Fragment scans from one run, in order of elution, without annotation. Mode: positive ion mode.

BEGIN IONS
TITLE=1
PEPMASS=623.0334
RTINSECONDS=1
331.9547 4
351.9605 5
393.9696 13
413.9781 8
415.9734 10
455.9893 12
457.9816 5
475.9943 14
477.9904 29
478.9935 4
540.0067 82
541.0088 9
558.0176 26
623.0320 100
END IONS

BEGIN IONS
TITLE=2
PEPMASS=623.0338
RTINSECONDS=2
269.9374 4
289.9445 4
331.9551 6
351.9604 7
353.9554 4
393.9713 17
413.9776 11
415.9737 8
455.9892 15
457.9843 5
475.9947 17
477.9895 29
540.0062 82
541.0099 9
558.0157 30
623.0315 100
END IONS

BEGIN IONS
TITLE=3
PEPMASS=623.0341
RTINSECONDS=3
289.9435 4
331.9546 9
351.9578 5
353.9556 5
393.9699 18
413.9768 10
415.9740 10
455.9890 15
457.9831 4
475.9938 16
477.9895 32
478.9866 4
540.0059 96
541.0107 8
558.0169 29
623.0318 100
END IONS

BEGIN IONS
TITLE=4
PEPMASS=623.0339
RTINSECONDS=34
289.9445 5
331.9553 8
351.9580 5
393.9691 12
413.9781 11
415.9719 10
455.9894 17
457.9838 6
475.9937 23
477.9894 34
478.9832 4
540.0062 90
541.0084 9
558.0179 29
623.0325 100
END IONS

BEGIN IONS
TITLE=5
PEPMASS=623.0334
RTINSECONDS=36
331.9538 7
351.9601 5
393.9700 14
413.9788 10
415.9730 10
455.9873 13
475.9933 14
477.9900 29
540.0064 82
541.0069 8
558.0167 26
623.0322 100
END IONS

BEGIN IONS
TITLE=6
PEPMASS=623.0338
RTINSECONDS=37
331.9551 6
351.9616 5
393.9707 14
413.9771 9
415.9722 11
455.9866 13
457.9833 4
475.9917 16
477.9892 30
478.9915 3
540.0063 83
541.0109 10
558.0184 28
623.0320 100
END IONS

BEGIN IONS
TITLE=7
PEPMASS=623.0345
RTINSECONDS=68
289.9437 4
331.9547 8
351.9604 4
353.9580 4
393.9720 16
413.9784 10
415.9732 7
455.9888 13
457.9851 5
475.9940 18
477.9898 29
540.0073 85
541.0092 9
558.0170 26
623.0314 100
END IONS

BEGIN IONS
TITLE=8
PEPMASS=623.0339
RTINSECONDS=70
289.9440 4
331.9549 9
351.9607 5
393.9704 15
413.9786 9
415.9743 12
455.9891 10
457.9818 4
475.9953 14
477.9890 27
540.0061 85
541.0122 9
558.0160 24
559.0222 4
623.0315 100
END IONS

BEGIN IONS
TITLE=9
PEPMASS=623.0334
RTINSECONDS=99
331.9564 8
351.9624 4
353.9561 4
393.9729 14
413.9768 10
415.9726 10
455.9882 16
457.9828 8
475.9949 20
477.9882 36
540.0067 82
541.0118 8
558.0173 30
623.0321 100
END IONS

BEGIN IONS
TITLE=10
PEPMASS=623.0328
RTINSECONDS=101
289.9437 3
331.9550 7
351.9609 4
393.9710 12
395.9669 3
413.9766 9
415.9727 9
455.9868 12
457.9841 5
475.9970 18
477.9888 29
540.0057 81
541.0106 8
558.0170 28
623.0318 100
END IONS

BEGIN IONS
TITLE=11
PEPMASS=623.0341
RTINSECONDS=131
289.9466 4
331.9536 11
393.9708 16
413.9770 12
415.9731 10
455.9873 16
457.9844 6
475.9935 16
477.9913 34
540.0065 90
541.0075 10
558.0181 28
559.0171 4
623.0318 100
END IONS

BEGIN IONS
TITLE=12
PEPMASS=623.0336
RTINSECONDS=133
289.9427 4
331.9505 7
351.9599 6
393.9706 16
395.9679 4
413.9801 12
415.9725 9
455.9878 16
475.9953 16
477.9906 29
540.0064 79
541.0068 9
558.0165 29
623.0303 100
END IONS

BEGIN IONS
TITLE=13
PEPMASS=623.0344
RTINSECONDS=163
289.9423 5
331.9566 8
351.9604 7
353.9553 4
393.9715 17
395.9691 4
413.9783 9
415.9720 8
455.9866 13
457.9808 6
475.9946 17
477.9903 35
540.0071 81
541.0096 10
558.0197 28
559.0189 4
623.0317 100
END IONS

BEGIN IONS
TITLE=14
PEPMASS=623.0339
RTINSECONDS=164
269.9369 4
289.9434 4
291.9383 4
331.9542 7
351.9633 4
353.9548 4
393.9712 14
413.9768 11
415.9742 8
455.9875 20
457.9860 5
475.9914 15
477.9893 30
540.0057 86
541.0074 12
558.0161 27
623.0314 100
END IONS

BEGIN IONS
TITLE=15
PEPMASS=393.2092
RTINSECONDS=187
84.0808 12
86.0977 4
129.1010 9
130.0882 5
227.1030 4
267.0975 4
393.2087 100
END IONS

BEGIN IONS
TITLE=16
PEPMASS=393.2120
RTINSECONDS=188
86.0980 16
119.0467 6
120.0826 7
126.0540 6
144.1022 6
393.2100 100
END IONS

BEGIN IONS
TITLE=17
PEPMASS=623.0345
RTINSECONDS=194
287.9470 4
289.9435 5
290.9272 5
331.9546 8
351.9626 5
393.9722 17
395.9666 4
413.9795 8
415.9722 9
455.9885 18
457.9835 6
475.9958 14
477.9900 35
540.0054 87
541.0125 10
558.0175 28
623.0320 100
END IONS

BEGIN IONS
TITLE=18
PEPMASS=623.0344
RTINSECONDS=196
331.9558 5
351.9617 6
353.9577 5
393.9723 15
413.9776 9
415.9716 11
455.9893 16
475.9943 17
477.9897 32
478.9911 4
540.0073 100
541.0092 10
558.0159 32
623.0319 99
END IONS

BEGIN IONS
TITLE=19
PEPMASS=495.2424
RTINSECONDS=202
195.0783 4
437.2387 12
438.2407 6
495.2399 100
END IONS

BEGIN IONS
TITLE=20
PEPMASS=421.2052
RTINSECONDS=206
84.0802 5
86.0963 7
120.0848 4
127.0994 3
188.0948 3
197.1222 3
363.1986 51
364.2004 17
421.2066 100
END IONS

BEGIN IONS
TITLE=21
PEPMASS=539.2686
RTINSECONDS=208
116.0703 5
229.1553 5
481.2612 10
539.2679 100
END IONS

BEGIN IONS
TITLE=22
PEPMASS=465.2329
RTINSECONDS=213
84.0802 4
136.0797 3
174.0888 2
202.1284 2
382.7900 2
407.2258 50
408.2317 9
465.2303 100
END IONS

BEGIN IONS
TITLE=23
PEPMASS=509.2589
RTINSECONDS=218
86.0975 2
215.1378 2
271.1075 2
389.2007 2
451.2520 32
452.2560 7
453.2708 2
509.2596 100
END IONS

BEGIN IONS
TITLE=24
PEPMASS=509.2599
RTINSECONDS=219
70.0646 3
136.0756 4
247.0994 3
255.0977 3
451.2509 25
452.2625 4
509.2561 100
END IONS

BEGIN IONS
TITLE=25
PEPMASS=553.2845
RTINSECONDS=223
86.0979 3
120.0827 2
136.0759 2
214.1555 2
219.0774 1
374.8995 2
385.0601 2
495.2776 21
496.2820 3
553.2835 100
END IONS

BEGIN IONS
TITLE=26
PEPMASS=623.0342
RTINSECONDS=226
125.9927 5
289.9466 4
331.9553 7
351.9597 7
353.9549 4
393.9722 17
413.9788 11
415.9727 11
455.9887 14
457.9872 5
475.9918 13
477.9883 32
478.9883 4
540.0072 91
541.0095 9
558.0176 24
623.0321 100
END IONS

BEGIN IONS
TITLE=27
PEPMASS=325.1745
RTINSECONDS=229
123.0836 28
136.0763 39
164.0717 100
207.1121 27
251.0744 31
267.0532 29
322.6691 50
323.1486 33
END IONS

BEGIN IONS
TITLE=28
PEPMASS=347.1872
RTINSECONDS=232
89.0611 8
207.0559 7
211.0649 11
272.1176 6
344.1761 8
344.6808 18
347.1880 100
END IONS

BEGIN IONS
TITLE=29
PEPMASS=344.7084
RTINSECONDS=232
103.0761 90
133.0848 64
175.0946 43
180.0959 46
203.0554 39
218.0989 46
233.0676 37
240.1178 37
251.0830 74
291.1180 37
321.1209 86
322.1629 100
END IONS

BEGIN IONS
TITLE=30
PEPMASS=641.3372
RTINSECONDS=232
326.1622 7
336.1302 5
641.3356 100
END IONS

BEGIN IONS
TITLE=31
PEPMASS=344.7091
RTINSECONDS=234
89.0605 99
126.0876 99
205.0945 100
233.0670 78
287.1267 86
322.1653 99
END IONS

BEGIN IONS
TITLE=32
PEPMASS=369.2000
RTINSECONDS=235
103.0776 6
147.1038 5
166.0882 5
189.8575 5
197.0825 6
209.0789 5
233.0670 5
331.1838 5
349.0056 6
366.6941 9
367.6964 5
369.2001 100
END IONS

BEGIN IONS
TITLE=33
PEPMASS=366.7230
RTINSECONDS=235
89.0592 60
103.0746 53
127.0406 32
133.0875 36
147.1030 85
177.1102 80
233.0718 100
237.1049 40
248.0620 40
277.0941 97
307.1486 36
321.1245 35
344.1750 72
END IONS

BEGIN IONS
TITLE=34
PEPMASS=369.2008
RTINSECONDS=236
89.0591 4
103.0750 7
133.0859 4
147.1093 4
189.0426 4
233.0233 5
252.1468 5
366.6872 5
367.1957 6
369.1985 100
END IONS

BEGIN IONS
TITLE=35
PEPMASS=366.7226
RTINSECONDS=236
89.0574 78
103.0798 68
123.0434 85
130.0867 100
147.1071 67
175.0371 71
180.1043 78
337.1713 73
365.1552 73
END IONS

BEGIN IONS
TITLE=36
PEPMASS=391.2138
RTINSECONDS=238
103.0761 3
120.0821 4
131.0347 2
133.0854 3
144.0780 3
147.0994 2
180.0985 2
233.0700 2
291.1107 2
388.7133 2
389.2151 2
391.2117 100
END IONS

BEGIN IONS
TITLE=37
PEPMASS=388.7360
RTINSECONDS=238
89.0608 72
103.0762 100
120.0781 19
129.0730 20
144.0750 25
147.1010 33
229.0709 19
230.1382 23
253.1392 19
277.0924 38
331.1462 19
END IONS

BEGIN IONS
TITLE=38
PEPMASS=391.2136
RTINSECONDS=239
58.9613 6
86.0993 6
89.0591 7
103.0763 14
180.1015 9
221.0599 6
233.0648 6
388.2035 12
388.7035 8
389.2348 7
391.2125 100
END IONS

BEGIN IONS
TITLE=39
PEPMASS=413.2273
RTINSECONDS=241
103.0766 4
143.1163 6
147.1017 3
177.1138 4
180.1010 3
276.1454 3
410.2128 6
410.7169 8
411.2238 3
413.2248 100
END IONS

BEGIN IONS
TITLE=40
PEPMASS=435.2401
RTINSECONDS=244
180.1083 7
272.1643 6
366.0927 6
378.0954 14
420.1438 15
422.1815 5
432.2223 6
432.7300 6
435.2380 100
END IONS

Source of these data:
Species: Homo sapiens
MS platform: maXis
Study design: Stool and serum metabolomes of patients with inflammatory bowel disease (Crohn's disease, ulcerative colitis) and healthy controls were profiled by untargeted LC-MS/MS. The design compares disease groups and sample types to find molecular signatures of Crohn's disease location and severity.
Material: feces
Clinical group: healthy
Dataset: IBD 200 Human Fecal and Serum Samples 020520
